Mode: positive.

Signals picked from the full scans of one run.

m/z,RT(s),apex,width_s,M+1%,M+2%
568.536,941,5.2e1,13,-,-
510.462,941,4.9e1,13,-,-
799.461,941,4.4e1,12,-,-
565.522,941,3.1e1,5,-,-
598.576,941,2.6e1,5,-,-
557.528,941,1.3e1,6,-,-
406.306,942,4.9e1,9,40,-
541.493,942,2.4e1,3,-,-
273.155,942,2.3e1,6,-,-
514.495,942,2.0e1,8,-,-
528.511,942,1.8e1,10,-,-
550.497,942,5.7e1,4,-,-
338.324,942,4.4e1,10,-,-
674.600,942,2.9e1,4,-,-
575.489,942,2.5e1,7,-,-
688.602,942,2.5e1,5,-,-
525.484,942,2.4e1,3,-,-
678.627,943,4.1e1,5,-,-
182.963,943,3.9e1,4,-,-
539.489,943,3.3e1,11,-,-
581.531,943,2.9e1,4,-,-
498.472,943,2.7e1,7,-,-
146.982,943,2.6e1,19,-,-
687.611,943,2.5e1,7,-,-
142.993,943,2.2e1,3,-,-
245.873,943,2.2e1,3,-,-
511.455,943,2.0e1,6,-,-
712.612,943,1.6e1,8,-,-
226.952,943,1.5e1,5,-,-
504.415,943,1.3e1,4,-,-
526.491,943,3.9e1,3,-,-
413.252,943,3.7e1,11,-,-
644.568,943,3.1e1,4,-,-
427.279,943,2.5e1,6,-,-
555.529,943,2.4e1,3,-,-
663.605,943,2.2e1,5,-,-
453.760,943,2.0e1,3,-,-
626.638,943,1.6e1,4,-,-
497.455,943,1.3e1,3,-,-
620.556,944,5.2e1,8,-,-
536.481,944,5.1e1,11,-,-
610.562,944,5.0e1,5,-,-
563.490,944,3.6e1,7,-,-
579.526,944,3.5e1,13,-,-
637.593,944,2.8e1,8,-,-
861.402,944,1.2e1,7,-,-
602.511,944,4.8e1,9,-,-
595.549,944,3.3e1,6,-,-
586.484,944,3.1e1,4,-,-
306.888,944,1.4e1,5,-,-
604.527,945,5.4e1,5,-,-
140.999,945,5.2e1,3,-,-
145.956,945,3.1e1,5,-,-
579.515,945,3.0e1,5,-,-
112.089,945,1.9e1,5,-,-
470.434,945,1.7e1,4,-,-
521.450,945,1.5e1,4,-,-
697.580,945,1.2e1,3,-,-
596.565,945,5.3e1,5,-,-
619.557,945,3.3e1,5,-,-
569.533,945,2.5e1,3,-,-
568.402,945,2.4e1,6,-,-
661.603,945,2.3e1,6,-,-
511.470,945,2.0e1,5,-,-
612.594,945,1.9e1,4,-,-
383.252,945,1.7e1,7,-,-
632.555,946,4.8e1,11,-,-
553.506,946,4.1e1,5,-,-
676.611,946,3.2e1,4,-,-
688.611,946,3.0e1,3,-,-
603.523,946,2.5e1,3,-,-
718.648,946,2.3e1,5,-,-
625.608,946,2.1e1,4,-,-
635.565,946,2.6e1,2,-,-
457.260,946,1.9e1,5,-,-
884.402,946,8.7e0,4,-,-
593.525,947,3.8e1,6,-,-
609.569,947,3.3e1,4,-,-
539.499,947,2.6e1,4,-,-
597.568,947,2.3e1,5,-,-
549.471,947,3.0e1,6,-,-
573.359,947,3.0e1,6,-,-
482.432,947,2.7e1,5,-,-
541.513,947,2.5e1,5,-,-
659.587,947,2.3e1,4,-,-
117.960,947,1.1e1,9,-,-
632.567,948,5.3e1,4,60,-
427.266,948,2.4e1,5,-,-
583.559,948,2.1e1,4,-,-
101.510,948,1.8e1,3,-,-
596.554,948,5.2e1,9,-,-
588.506,948,5.1e1,10,-,-
243.879,948,3.9e1,7,-,-
621.562,948,3.1e1,8,-,-
559.448,948,1.7e1,5,-,-
686.596,949,3.4e1,9,-,-
577.518,949,3.2e1,5,-,-
593.545,949,2.9e1,4,-,-
142.991,949,2.5e1,9,-,-
603.388,949,1.1e1,3,-,-
144.983,949,4.7e1,3,-,-
616.533,949,4.6e1,5,-,-
644.559,949,4.6e1,3,-,-
539.493,949,3.1e1,5,-,-
537.484,949,2.9e1,6,-,-
651.602,949,2.8e1,6,-,-
273.160,949,2.6e1,6,-,-
548.484,950,4.2e1,6,-,-
558.457,950,2.3e1,6,-,-
740.641,950,1.6e1,4,-,-
582.550,950,5.0e1,16,-,-
395.202,950,4.8e1,6,-,-
522.463,950,4.3e1,8,-,-
485.316,950,3.9e1,4,-,-
186.982,950,3.4e1,4,-,-
672.590,950,3.1e1,6,-,-
575.486,950,2.3e1,5,-,-
158.963,950,1.6e1,4,-,-
555.541,951,2.8e1,5,-,-
642.555,951,2.6e1,3,-,-
115.969,951,2.5e1,10,-,-
586.481,951,2.5e1,4,-,-
506.426,951,1.7e1,4,-,-
395.202,951,4.8e1,6,-,-
553.514,951,4.3e1,8,-,-
650.603,951,4.2e1,3,-,-
670.561,951,3.0e1,4,-,-
718.644,951,2.6e1,3,-,-
927.147,951,2.3e1,5,-,-
694.656,951,2.3e1,3,-,-
165.992,951,2.2e1,6,-,-
136.029,951,1.4e1,5,-,-
494.764,951,1.3e1,8,-,-
517.410,951,9.1e0,6,-,-
608.570,952,5.7e1,5,-,-
646.575,952,5.3e1,14,-,-
570.561,952,3.2e1,5,-,-
556.526,952,3.0e1,10,-,-
569.543,952,2.5e1,5,-,-
223.987,952,2.5e1,5,-,-
565.499,952,3.9e1,12,-,-
572.466,952,2.3e1,6,-,-
587.490,952,1.8e1,5,-,-
687.600,952,1.6e1,3,-,-
576.510,953,5.7e1,4,-,-
607.542,953,3.7e1,4,-,-
600.503,953,3.5e1,14,-,-
663.610,953,2.8e1,4,-,-
480.407,953,2.4e1,8,-,-
464.373,953,2.2e1,6,-,-
533.451,953,2.0e1,4,-,-
671.580,953,1.9e1,3,-,-
470.445,953,1.0e1,5,-,-
666.619,953,3.5e1,4,-,-
572.477,953,2.0e1,5,-,-
720.671,953,1.4e1,4,-,-
548.473,954,4.9e1,20,-,-
485.309,954,4.8e1,5,-,-
630.550,954,4.2e1,16,-,-
688.610,954,3.2e1,5,-,-
625.598,954,2.9e1,5,-,-
551.488,954,2.8e1,3,-,-
597.553,954,2.6e1,7,-,-
734.695,954,1.5e1,4,-,-
136.025,954,1.0e1,3,-,-
112.522,954,3.8e1,16,-,-
647.587,954,3.3e1,4,-,-
583.557,954,3.1e1,5,-,-
603.504,954,2.9e1,6,-,-
507.239,954,2.7e1,8,-,-
715.143,954,1.6e1,5,-,-
112.090,954,1.4e1,4,-,-
676.624,955,5.7e1,5,-,-
589.501,955,2.3e1,5,-,-
101.511,955,1.5e1,10,-,-
495.445,955,1.3e1,6,-,-
610.582,955,5.6e1,12,-,-
680.641,955,3.5e1,4,-,-
145.956,955,2.9e1,7,-,-
684.592,955,2.6e1,7,-,-
545.452,955,1.2e1,3,-,-
618.553,956,5.5e1,6,-,-
629.526,956,2.8e1,4,-,-
442.294,956,2.3e1,6,-,-
436.343,956,2.1e1,8,-,-
229.131,956,1.7e1,3,-,-
185.115,956,1.2e1,3,-,-
568.537,956,5.7e1,3,-,-
536.476,956,4.6e1,5,-,-
574.497,956,4.4e1,3,-,-
593.539,956,4.3e1,6,-,-
526.495,956,4.2e1,9,-,-
649.601,956,3.5e1,6,-,-
586.486,956,3.3e1,5,-,-
614.511,956,3.3e1,8,-,-
527.512,956,2.1e1,8,-,-
508.447,957,3.0e1,5,-,-
450.360,957,2.4e1,3,-,-
541.504,957,2.1e1,5,-,-
406.316,957,1.5e1,6,-,-
